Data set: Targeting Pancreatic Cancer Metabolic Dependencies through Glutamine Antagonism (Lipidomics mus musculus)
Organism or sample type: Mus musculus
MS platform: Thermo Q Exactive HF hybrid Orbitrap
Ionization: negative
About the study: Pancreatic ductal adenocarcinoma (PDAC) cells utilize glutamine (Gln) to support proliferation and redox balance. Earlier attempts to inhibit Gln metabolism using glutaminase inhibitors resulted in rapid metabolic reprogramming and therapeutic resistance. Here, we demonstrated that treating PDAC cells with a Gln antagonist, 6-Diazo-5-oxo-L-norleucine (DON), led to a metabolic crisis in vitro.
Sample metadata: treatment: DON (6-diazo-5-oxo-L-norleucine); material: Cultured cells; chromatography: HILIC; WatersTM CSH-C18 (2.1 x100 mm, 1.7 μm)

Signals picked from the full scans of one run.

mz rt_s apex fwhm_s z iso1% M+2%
848.6739 1077 2.2e4 54 1 41 -
739.4433 1077 1.3e4 91 - - -
379.1560 1077 9.5e3 111 - - -
787.6497 1077 9.2e3 44 - - -
647.5987 1077 6.9e3 34 - - -
511.4727 1077 6.5e3 69 - - -
1076.8198 1077 6.4e3 10 - - -
381.1658 1078 3.0e4 223 - - -
1005.7859 1078 1.2e4 13 1 63 -
438.2890 1078 6.3e3 70 - - -
360.1873 1080 1.9e4 152 - - -
392.1771 1080 1.1e4 88 - - -
373.2779 1080 1.1e4 81 - - -
675.7024 1080 6.8e3 11 - - -
919.7110 1081 2.2e4 112 - - -
567.5359 1081 6.5e3 26 - - -
605.6248 1081 5.9e3 10 - - -
493.3649 1081 5.9e3 16 - - -
672.4157 1082 2.8e4 112 - - -
790.6134 1082 1.5e4 39 - - -
521.2753 1082 1.3e4 190 - - -
549.5616 1082 9.5e3 24 - - -
434.2157 1082 7.5e3 95 - - -
363.2515 1082 7.0e3 129 - - -
352.9778 1082 6.2e3 67 - - -
597.2612 1082 6.0e3 31 - - -
850.6339 1084 5.9e4 49 1 45 -
407.1872 1084 2.0e4 156 - - -
421.2032 1084 1.4e4 120 - - -
421.2990 1084 9.7e3 122 - - -
369.3007 1084 9.5e3 76 - - -
637.6142 1084 9.0e3 27 - - -
863.6478 1084 8.4e3 28 - - -
621.4688 1084 6.9e3 26 - - -
918.7412 1086 1.9e4 8 - - -
391.1493 1086 1.7e4 49 - - -
892.7248 1086 1.7e4 8 - - -
477.3434 1086 1.2e4 29 - - -
801.6655 1086 9.8e3 46 1 63 -
649.6145 1086 9.4e3 39 - - -
